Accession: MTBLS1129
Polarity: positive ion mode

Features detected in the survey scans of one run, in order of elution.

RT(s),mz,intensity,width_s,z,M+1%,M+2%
192,690.703,6.2e3,2,3,111,-
192,671.046,5.6e3,3,3,88,-
193,682.857,1.3e4,2,2,53,-
193,503.791,1.3e4,3,-,-,-
193,682.602,8.4e3,2,2,108,-
193,658.091,6.1e3,2,-,-,-
193,177.951,6.0e3,27,-,-,-
193,546.293,6.0e3,2,-,-,-
193,546.686,5.2e3,2,-,-,-
193,503.537,9.5e3,3,2,65,-
193,546.484,7.1e3,2,-,-,-
193,548.789,6.0e3,2,-,-,-
193,610.315,5.5e3,3,-,-,-
193,619.345,9.7e3,1,-,-,-
193,665.954,6.1e3,3,3,78,-
194,665.631,5.3e3,2,-,-,-
194,576.321,2.6e4,2,-,-,-
194,633.541,2.1e4,2,-,-,-
194,576.075,2.0e4,3,2,83,-
194,689.900,1.7e4,2,2,62,-
194,576.824,8.2e3,2,-,-,-
194,767.762,7.1e3,3,3,119,-
194,442.173,5.6e3,2,-,-,-
194,431.710,3.3e4,2,2,49,-
194,791.426,2.3e4,2,2,53,-
194,791.171,1.4e4,2,2,136,-
194,633.140,1.3e4,2,1,21,-
194,620.988,7.9e3,2,-,-,-
194,633.944,7.1e3,2,-,-,-
194,640.926,6.8e3,2,-,-,-
194,641.130,6.7e3,2,-,-,-
195,645.591,1.3e4,2,2,45,-
195,671.839,2.7e4,2,2,75,-
195,610.604,5.6e3,2,-,-,-
195,860.122,5.4e3,2,1,78,-
195,580.307,1.1e4,2,-,-,-
195,655.325,5.3e3,3,-,-,-
195,655.087,5.1e3,2,-,-,-
196,259.199,1.8e4,3,-,-,-
196,652.317,1.3e4,3,-,-,-
196,645.336,1.1e4,3,2,109,-
196,440.532,1.0e4,2,3,63,-
196,644.331,1.0e4,2,2,59,-
196,652.807,8.0e3,2,-,-,-
196,623.854,7.7e3,2,-,-,-
196,422.558,8.4e3,2,3,81,-
196,660.790,8.1e3,2,-,-,-
196,733.393,1.1e4,3,-,-,-
196,718.028,8.9e3,2,3,123,-
196,760.143,6.8e3,2,-,-,-
196,761.849,6.4e3,2,2,54,-
196,567.798,5.5e3,2,2,58,-
196,666.351,8.4e3,2,-,-,-
197,232.927,6.5e3,5,-,-,-
197,553.781,2.5e4,2,-,-,-
197,553.531,2.0e4,2,2,73,-
197,737.702,9.7e3,3,3,101,-
197,554.282,7.1e3,2,-,-,-
197,149.044,6.6e3,2,-,-,-
198,677.325,2.6e4,2,2,65,-
198,203.063,1.0e4,4,-,-,-
198,464.869,6.7e3,2,-,-,-
198,440.858,6.5e3,2,3,66,-
198,732.393,9.4e3,3,-,-,-
198,596.333,7.3e3,2,3,89,-
198,732.139,5.5e3,2,2,114,-
198,774.346,1.6e4,2,1,36,-
198,425.627,1.4e4,2,2,42,-
198,736.876,9.2e3,1,2,52,-
198,643.254,8.9e3,2,-,-,-
198,812.297,8.4e3,2,1,41,-
198,398.661,7.0e3,2,-,-,-
198,742.045,7.0e3,2,-,-,-
198,557.637,6.7e3,2,-,-,-
198,236.999,6.5e3,12,-,-,-
198,315.079,5.7e3,2,-,-,-
199,557.314,1.3e4,3,2,50,-
199,736.385,1.2e4,2,-,-,-
199,528.721,1.0e4,2,-,-,-
199,666.857,8.7e3,3,-,-,-
199,796.324,8.2e3,2,-,-,-
199,645.660,6.2e3,2,3,84,-
199,575.988,1.0e4,3,3,118,-
199,743.395,3.1e4,2,3,118,-
199,766.860,1.5e4,3,-,-,-
199,285.131,9.0e3,2,-,-,-
199,567.534,7.3e3,2,-,-,-
199,996.512,7.0e3,4,-,-,-
199,567.277,6.7e3,3,-,-,-
199,781.738,6.0e3,2,-,-,-
200,705.142,3.4e4,2,-,-,-
200,705.314,3.0e4,4,-,-,-
200,714.813,2.1e4,4,-,-,-
200,779.791,1.8e4,3,-,-,-
200,651.058,1.8e4,3,-,-,-
200,705.479,1.5e4,2,-,-,-
200,952.517,1.4e4,2,-,-,-
200,939.850,1.3e4,4,-,-,-
200,939.740,1.3e4,4,3,87,-
200,846.371,1.1e4,4,-,-,-
200,714.979,1.0e4,4,-,-,-
200,940.182,9.4e3,4,-,-,-
200,846.470,8.7e3,3,-,-,-
200,906.190,7.9e3,3,-,-,-
200,712.376,7.8e3,4,-,-,-
200,952.969,7.3e3,2,-,-,-
200,620.345,7.3e3,2,-,-,-
200,752.145,6.8e3,2,2,148,-
200,591.978,6.2e3,2,-,-,-
200,940.294,6.1e3,4,-,-,-
200,756.045,5.4e3,2,3,112,-
200,846.066,2.7e4,4,-,-,-
200,857.470,2.6e4,4,-,-,-
200,846.169,2.4e4,4,-,-,-
200,939.964,1.5e4,3,-,-,-
200,830.514,1.4e4,3,-,-,-
200,830.677,1.4e4,6,-,-,-
200,185.114,1.3e4,3,-,-,-
200,905.922,1.3e4,3,-,-,-
200,651.211,1.2e4,3,-,-,-
200,659.834,1.2e4,4,-,-,-
200,952.745,1.1e4,4,-,-,-
200,255.942,1.1e4,4,-,-,-
200,752.402,8.5e3,3,2,64,-
200,566.334,5.2e3,2,-,-,-
200,769.528,1.7e4,3,-,-,-
200,857.777,1.3e4,4,-,-,-
200,659.825,1.1e4,3,-,-,-
200,767.011,9.6e3,4,-,-,-
200,689.016,9.6e3,3,3,111,-
200,660.064,8.7e3,4,-,-,-
200,779.976,7.1e3,3,-,-,-
201,952.856,8.1e3,3,-,-,-
201,232.930,6.3e3,2,-,-,-
201,240.150,1.9e4,3,-,-,-
201,603.286,6.4e3,2,-,-,-
201,678.851,1.4e4,2,2,89,-
201,272.933,7.6e3,5,-,-,-
201,560.796,6.9e3,2,-,-,-
201,490.277,4.1e4,2,2,50,-
201,370.506,7.6e3,2,-,-,-
201,339.837,6.9e3,2,-,-,-
201,561.039,5.2e3,2,-,-,-
202,509.250,6.7e3,2,-,-,-
202,594.547,2.5e4,2,-,-,-
202,594.296,2.2e4,3,2,85,-
202,639.025,1.4e4,2,3,107,-
202,792.060,9.0e3,3,3,117,-
202,272.936,7.5e3,4,-,-,-
202,692.818,2.2e4,2,2,73,-
202,474.865,2.2e4,2,3,79,-
202,711.786,1.6e4,2,2,75,-
202,703.806,9.3e3,2,2,79,-
203,692.813,1.8e4,2,2,89,-
203,231.907,7.1e3,18,-,-,-
203,236.999,6.1e3,8,-,-,-
203,614.830,1.3e4,2,2,60,-
203,604.284,5.2e3,3,-,-,-
204,664.361,1.1e4,2,2,60,-
204,881.447,6.3e3,3,-,-,-
204,922.619,6.0e3,4,-,-,-
204,655.952,5.9e3,3,-,-,-
204,656.157,5.8e3,2,-,-,-
204,830.357,9.7e3,3,-,-,-
204,427.677,6.7e3,2,-,-,-
204,656.345,6.6e3,3,-,-,-
204,922.507,6.6e3,3,-,-,-
204,199.188,5.4e3,180,-,-,-
205,991.250,1.7e4,4,-,-,-
205,991.374,1.5e4,3,-,-,-
205,388.194,1.1e4,2,2,51,-
205,654.147,5.6e3,2,-,-,-
205,721.390,1.4e4,2,-,-,-
205,812.413,6.5e3,2,1,70,-
205,493.910,6.3e3,2,3,63,-
205,722.383,5.6e3,2,-,-,-
205,654.347,5.3e3,4,-,-,-
205,290.945,5.3e3,72,-,-,-
206,203.063,1.3e4,3,-,-,-
206,542.716,8.5e3,2,2,58,-
206,202.014,8.0e3,3,-,-,-
206,523.744,6.1e3,2,-,-,-
206,363.515,5.3e3,2,3,67,-
206,525.798,3.5e4,2,2,56,-
206,873.943,5.6e3,2,2,100,-
206,544.768,5.4e3,2,-,-,-
206,177.955,5.8e3,6,-,-,-
207,637.865,2.4e4,2,-,-,-
207,555.962,6.0e3,2,3,103,-
207,759.404,5.6e3,2,-,-,-
207,638.358,3.3e4,2,-,-,-
207,638.014,2.1e4,2,-,-,-
207,691.362,7.5e3,2,3,92,-
207,488.501,5.3e3,1,-,-,-
207,638.680,1.2e4,2,-,-,-
208,522.807,7.0e3,1,2,61,-
208,592.248,9.7e3,2,2,59,-
208,573.280,1.5e4,2,2,52,-
208,395.171,1.2e4,2,3,47,-
208,584.270,6.2e3,2,2,66,-
